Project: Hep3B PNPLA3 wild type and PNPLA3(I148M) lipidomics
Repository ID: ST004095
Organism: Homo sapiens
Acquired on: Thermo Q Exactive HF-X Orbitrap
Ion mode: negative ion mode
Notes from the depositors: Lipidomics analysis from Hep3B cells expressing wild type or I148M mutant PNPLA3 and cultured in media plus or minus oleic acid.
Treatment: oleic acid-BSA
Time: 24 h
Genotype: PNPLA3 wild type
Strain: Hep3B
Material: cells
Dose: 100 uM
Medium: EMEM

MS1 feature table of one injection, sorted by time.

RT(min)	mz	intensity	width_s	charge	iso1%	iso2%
25.35	365.8839	3.9e4	7	-	-	-
25.40	390.8713	1.1e5	4	-	-	-
25.40	232.9310	1.1e5	7	1	17	-
25.40	299.9192	6.2e4	4	-	-	-
25.40	229.9370	5.3e4	6	-	-	-
25.40	285.9086	4.9e4	4	-	-	-
25.40	303.9134	4.4e4	10	-	-	-
27.01	390.8702	3.3e5	7	-	-	-
27.01	232.9308	2.7e5	4	-	-	-
27.01	229.9368	1.7e5	4	-	-	-
27.01	233.9302	1.7e5	4	-	-	-
27.01	299.9190	1.5e5	4	-	-	-
27.01	207.9308	1.3e5	4	-	-	-
27.01	362.8754	1.3e5	4	-	-	-
27.01	225.8969	8.5e4	8	-	-	-
27.01	236.9290	5.7e4	4	-	-	-
27.01	214.4797	5.2e4	7	-	-	-
27.01	219.8783	5.1e4	4	-	-	-
27.01	288.8995	5.0e4	4	-	-	-
27.01	220.8772	4.8e4	5	-	-	-
27.01	285.9084	4.6e4	4	-	-	-
27.01	214.4748	4.5e4	7	-	-	-
27.01	239.9028	4.1e4	4	-	-	-
27.01	303.9136	4.1e4	5	-	-	-
27.01	230.9555	4.0e4	4	-	-	-
28.66	231.9315	3.5e5	4	-	-	-
28.66	232.9313	3.8e4	4	-	-	-
